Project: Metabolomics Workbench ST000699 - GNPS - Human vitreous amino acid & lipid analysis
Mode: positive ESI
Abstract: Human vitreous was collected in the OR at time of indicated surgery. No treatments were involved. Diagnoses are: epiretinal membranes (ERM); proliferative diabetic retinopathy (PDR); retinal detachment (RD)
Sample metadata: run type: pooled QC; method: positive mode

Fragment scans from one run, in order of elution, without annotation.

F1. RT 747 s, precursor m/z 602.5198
{"msms": [[88.1131,48],[102.1292,7],[103.1327,1],[212.1130,1],[217.1229,4],[328.2514,5],[329.2654,1],[383.3095,2],[384.3201,1],[385.3334,4],[412.3529,9],[413.2634,5],[413.3495,4],[427.3079,8],[439.3763,2],[440.3804,7],[441.3102,2],[441.3864,16],[483.3475,2],[525.2118,6],[537.2409,3],[585.3356,2],[602.5159,100]]}

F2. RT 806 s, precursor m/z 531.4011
{"msms": [[88.1128,23],[105.0012,20],[127.1124,11],[141.0952,8],[155.1411,7],[327.2533,100],[328.2529,42],[341.2346,18],[341.2672,14],[342.2337,27],[342.2716,57],[345.2104,36],[355.2800,27],[356.2870,94],[369.2685,28],[369.3061,39],[370.2659,66],[370.2856,9],[370.3019,55],[410.9547,9],[411.0949,9],[413.2639,11],[449.3497,8],[471.0026,24],[471.1945,15],[471.2623,54],[513.1821,10],[514.3887,42]]}

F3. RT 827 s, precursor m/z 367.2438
{"msms": [[59.0622,1],[88.1129,12],[89.1169,4],[104.9927,1],[105.0300,1],[149.0190,1],[180.9798,1],[201.0487,1],[202.0507,2],[204.9764,1],[220.9700,15],[221.0030,1],[223.9810,2],[238.9274,1],[247.0085,1],[262.9763,1],[263.0168,15],[264.9874,1],[265.0230,1],[265.9865,6],[278.9651,1],[279.0922,4],[280.0986,22],[281.0349,1],[306.9386,1],[307.0055,2],[332.2638,1],[367.2450,100]]}

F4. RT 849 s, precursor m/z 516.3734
{"msms": [[57.0728,3],[127.1120,7],[155.1429,4],[327.2535,58],[355.2849,100]]}

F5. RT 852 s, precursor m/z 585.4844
{"msms": [[59.0632,34],[413.2663,4],[508.3476,1],[525.0793,2],[525.2346,2],[585.4785,100]]}

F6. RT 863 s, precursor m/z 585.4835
{"msms": [[59.0631,35],[195.1479,1],[413.2637,5],[508.3361,3],[514.1840,1],[525.0838,1],[525.3571,2],[585.4799,100]]}

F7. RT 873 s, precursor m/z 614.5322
{"msms": [[88.1133,54],[116.1434,6],[252.9855,4],[266.9979,7],[281.0171,18],[295.0314,10],[297.0091,5],[299.0272,5],[309.0495,4],[313.2751,7],[341.3048,10],[355.2859,7],[413.2597,4],[425.3601,11],[453.3930,12],[489.0537,4],[521.2592,5],[535.2737,6],[549.3263,6],[551.3031,7],[563.3469,18],[579.3644,7],[579.3818,11],[579.4042,5],[579.5329,41],[597.3915,23],[597.4557,4],[614.5300,100]]}

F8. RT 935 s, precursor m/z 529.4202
{"msms": [[59.0629,37],[88.1133,1],[102.1307,6],[139.1239,8],[366.9682,1],[408.9384,2],[413.2612,5],[425.0031,5],[425.0264,4],[468.9951,2],[469.2063,5],[529.4220,100]]}

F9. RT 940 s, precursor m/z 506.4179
{"msms": [[88.1134,25],[102.1282,4],[116.1437,100],[506.4160,34]]}

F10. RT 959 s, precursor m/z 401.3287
{"msms": [[59.0633,31],[88.1139,58],[89.1157,25],[98.9786,8],[159.1172,4],[175.1102,2],[214.9507,14],[220.9198,10],[227.0652,6],[229.1795,8],[236.9440,3],[256.9612,21],[280.9310,100],[296.9225,4],[296.9579,56],[298.9445,35],[299.8945,4],[314.9669,5],[316.9518,14],[340.9467,12],[340.9604,31],[340.9831,19],[341.0897,20],[383.3179,39]]}

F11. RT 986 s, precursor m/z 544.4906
{"msms": [[127.1116,4],[155.1426,6],[327.2530,8],[355.2841,100],[383.3154,66]]}

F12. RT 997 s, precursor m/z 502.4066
{"msms": [[57.0728,5],[88.1133,12],[95.0846,3],[102.1271,2],[127.1110,13],[141.0915,4],[229.1430,3],[229.1790,4],[299.2199,3],[313.2011,9],[313.2401,18],[313.2695,5],[323.2256,3],[327.2520,77],[341.2334,100],[341.2684,64],[341.3082,2],[355.2844,28],[359.2069,6],[443.2313,2],[467.3083,7],[467.4088,47],[485.3316,3],[485.3501,9]]}

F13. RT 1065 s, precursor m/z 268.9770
{"msms": [[104.9930,14],[164.9545,6],[166.9520,62],[167.9648,1],[182.9649,2],[184.9621,19],[186.9953,17],[192.9606,2],[194.9587,18],[251.9690,5],[268.9773,100]]}

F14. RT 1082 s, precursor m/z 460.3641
{"msms": [[57.0724,3],[127.1095,12],[155.1390,5],[229.1745,4],[243.1640,8],[271.1879,53],[299.1824,10],[299.2214,100],[327.2501,51],[337.9547,2],[355.2451,5],[355.2841,33],[363.3160,2],[383.3189,5],[460.3630,83]]}

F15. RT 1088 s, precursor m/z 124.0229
{"msms": [[51.0264,5],[64.0192,10],[64.9300,51],[77.0410,9],[81.0563,27],[82.9991,100],[89.0590,5],[94.0634,10],[101.0111,54],[105.9537,17],[107.0732,10],[109.0701,5],[111.0001,16],[119.0202,11],[124.0244,68]]}

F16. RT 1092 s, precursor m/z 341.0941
{"msms": [[98.9782,10],[130.9309,13],[152.0631,10],[154.9277,7],[158.9953,9],[165.0726,5],[167.0887,4],[172.9418,4],[214.9541,15],[219.0189,6],[220.9521,2],[229.0394,5],[236.9457,3],[240.9906,3],[247.0494,2],[256.9623,8],[257.9759,7],[258.9440,6],[258.9787,11],[260.9655,8],[261.0156,2],[280.9354,3],[296.9598,24],[298.9841,4],[314.8753,3],[314.9646,6],[322.9917,10],[341.0957,100]]}

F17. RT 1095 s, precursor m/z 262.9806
{"msms": [[82.9989,14],[98.9765,10],[101.0101,58],[101.9726,3],[102.9679,6],[104.9929,40],[111.0042,3],[119.0205,19],[121.0286,4],[139.0364,2],[143.0190,53],[143.0536,30],[161.0295,34],[161.0662,26],[161.9905,3],[162.0029,4],[180.0175,3],[180.9776,33],[184.9909,5],[202.9711,1],[203.0389,32],[203.0738,34],[203.1100,12],[221.0552,1],[238.9532,3],[262.9800,100]]}

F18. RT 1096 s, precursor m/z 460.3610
{"msms": [[57.0707,3],[71.0555,2],[71.0881,3],[99.0821,2],[109.1023,3],[127.1105,9],[155.1430,4],[256.9657,2],[271.1882,57],[299.1867,10],[299.2224,100],[327.2518,51],[330.9310,3],[338.9731,4],[355.2534,3],[355.2861,40],[358.9547,5],[358.9698,3],[376.9699,4],[399.9468,5],[399.9990,4],[460.3624,83]]}

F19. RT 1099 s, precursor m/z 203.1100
{"msms": [[82.9994,84],[83.9995,23],[84.0472,8],[95.0626,12],[96.0701,21],[101.0089,100],[101.9734,16],[102.0076,12],[102.9691,9],[109.0766,25],[111.0031,16],[119.0195,44],[123.0565,10],[125.0235,12],[125.0710,34],[137.0694,13],[142.0376,6],[143.0175,36],[143.0545,99],[155.0816,28],[161.0277,30],[161.0455,6],[161.0670,25],[161.9679,17],[167.0807,56],[180.0121,6],[185.0918,54],[186.1197,13]]}

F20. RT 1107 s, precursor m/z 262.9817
{"msms": [[82.9959,12],[83.0025,4],[98.9753,11],[101.0088,43],[101.9765,14],[102.9700,5],[104.9935,37],[119.0200,18],[143.0196,34],[143.0557,26],[153.8645,4],[158.9939,1],[161.0253,32],[161.0634,17],[161.9870,1],[162.0058,3],[164.9562,3],[170.9184,6],[178.9804,6],[180.9764,26],[203.0354,30],[203.0680,3],[203.0811,12],[203.1058,17],[220.9805,12],[221.0469,6],[262.9795,100]]}

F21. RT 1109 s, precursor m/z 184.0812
{"msms": [[82.9988,100],[83.0304,3],[83.9980,4],[101.0089,87],[101.9706,7],[111.0034,11],[119.0199,19],[124.0245,74],[125.0260,3],[125.1057,4],[142.0364,16],[143.0196,13],[143.0537,26],[161.0303,2],[161.0652,10],[166.0049,3],[166.1295,2],[184.0829,18]]}
